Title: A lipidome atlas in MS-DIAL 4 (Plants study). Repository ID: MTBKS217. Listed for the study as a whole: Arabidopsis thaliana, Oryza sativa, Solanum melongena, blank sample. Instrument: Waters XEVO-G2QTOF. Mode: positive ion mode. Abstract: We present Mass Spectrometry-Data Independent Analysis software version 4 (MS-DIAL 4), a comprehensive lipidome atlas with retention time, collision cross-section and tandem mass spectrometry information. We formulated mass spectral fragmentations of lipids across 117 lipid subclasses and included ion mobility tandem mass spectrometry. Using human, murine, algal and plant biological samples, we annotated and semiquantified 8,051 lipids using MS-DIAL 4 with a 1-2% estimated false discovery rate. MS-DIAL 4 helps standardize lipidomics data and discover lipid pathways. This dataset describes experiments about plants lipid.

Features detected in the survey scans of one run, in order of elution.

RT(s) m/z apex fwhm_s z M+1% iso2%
187 823.568 1.2e3 11 - - -
187 411.782 1.1e3 8 2 44 -
187 416.354 1.1e3 7 - - -
187 617.414 6.7e2 12 - - -
187 846.555 5.3e2 11 - - -
188 820.519 6.4e2 14 - - -
188 799.499 5.2e2 12 - - -
190 191.073 2.2e3 6 - - -
190 113.134 1.9e3 7 - - -
190 429.794 1.5e3 22 - - -
190 181.123 1.4e3 18 - - -
190 371.304 1.1e3 18 - - -
190 356.352 1.0e3 11 - - -
190 826.511 8.0e2 7 - - -
190 923.536 7.4e2 9 - - -
192 403.767 2.4e3 5 - - -
192 824.576 1.1e3 17 - - -
192 830.598 6.8e2 17 - - -
192 885.585 5.6e2 9 - - -
192 838.540 4.3e2 16 - - -
192 111.094 3.4e2 11 - - -
194 816.534 1.6e3 21 1 54 -
194 171.151 9.6e2 23 - - -
194 756.517 8.9e2 5 - - -
194 795.532 8.0e2 13 - - -
194 801.539 7.7e2 7 - - -
194 442.305 4.9e2 9 - - -
196 780.519 1.5e3 16 - - -
196 853.617 1.4e3 9 - - -
196 181.126 1.1e3 21 - - -
196 142.027 6.1e2 12 - - -
196 151.098 3.1e2 32 - - -
197 790.551 2.5e3 7 - - -
197 777.519 1.9e3 13 - - -
197 420.769 1.6e3 7 - - -
197 779.510 1.4e3 17 - - -
197 860.588 7.2e2 13 - - -
199 190.956 9.3e2 24 - - -
199 805.531 9.0e2 17 - - -
199 783.516 6.9e2 15 - - -
199 802.563 4.3e2 17 - - -
202 840.544 2.1e3 11 - - -
202 170.127 1.3e3 17 - - -
202 304.263 1.2e3 7 - - -
202 1331.945 8.6e2 13 - - -
202 114.092 4.6e2 11 - - -
204 758.488 1.6e3 16 - - -
204 811.588 1.0e3 14 - - -
204 334.267 9.5e2 9 - - -
204 228.199 3.4e2 10 - - -
206 599.426 2.3e3 11 - - -
206 421.780 1.4e3 12 - - -
206 147.933 1.3e3 58 - - -
206 1332.138 1.0e3 13 - - -
206 799.577 8.3e2 8 - - -
208 714.506 1.3e3 11 - - -
208 322.268 1.0e3 8 - - -
208 726.522 6.2e2 13 - - -
210 1328.340 4.7e2 19 - - -
212 776.510 8.1e2 21 - - -
214 1529.034 1.8e3 7 - - -
214 776.541 1.5e3 13 - - -
214 711.477 9.6e2 9 - - -
214 753.505 5.1e2 19 - - -
219 820.550 1.4e3 23 - - -
219 777.499 1.1e3 18 - - -
219 1328.933 8.4e2 21 - - -
219 769.489 5.7e2 15 - - -
221 1501.023 1.7e3 15 - - -
221 763.418 1.4e3 13 - - -
221 1328.744 8.3e2 21 - - -
223 790.564 1.8e3 11 - - -
223 567.416 1.5e3 9 - - -
228 879.595 5.6e2 13 - - -
232 808.554 2.7e3 9 - - -
232 761.525 9.3e2 15 - - -
234 425.798 2.6e3 13 - - -
234 905.574 1.2e3 17 - - -
236 184.074 2.5e3 13 - - -
236 760.493 1.4e3 15 - - -
236 742.166 7.7e2 11 - - -
238 751.533 1.9e3 22 - - -
238 445.365 1.8e3 13 - - -
243 786.502 5.0e2 13 - - -
245 404.777 2.4e3 13 2 61 -
245 171.150 7.2e2 55 - - -
247 322.267 2.5e3 13 2 48 -
247 1500.078 1.6e3 15 - - -
249 1524.098 1.7e3 20 - - -
249 735.560 6.0e2 13 - - -
251 1459.076 9.1e2 19 - - -
254 1537.127 1.9e3 11 - - -
254 738.506 1.6e3 15 - - -
256 1460.062 1.4e3 13 - - -
258 784.724 2.0e3 8 - - -
258 786.503 1.8e3 17 - - -
258 1485.107 1.2e3 10 - - -
258 190.959 8.7e2 37 - - -
260 814.562 1.6e3 11 - - -
260 712.487 1.1e3 10 - - -
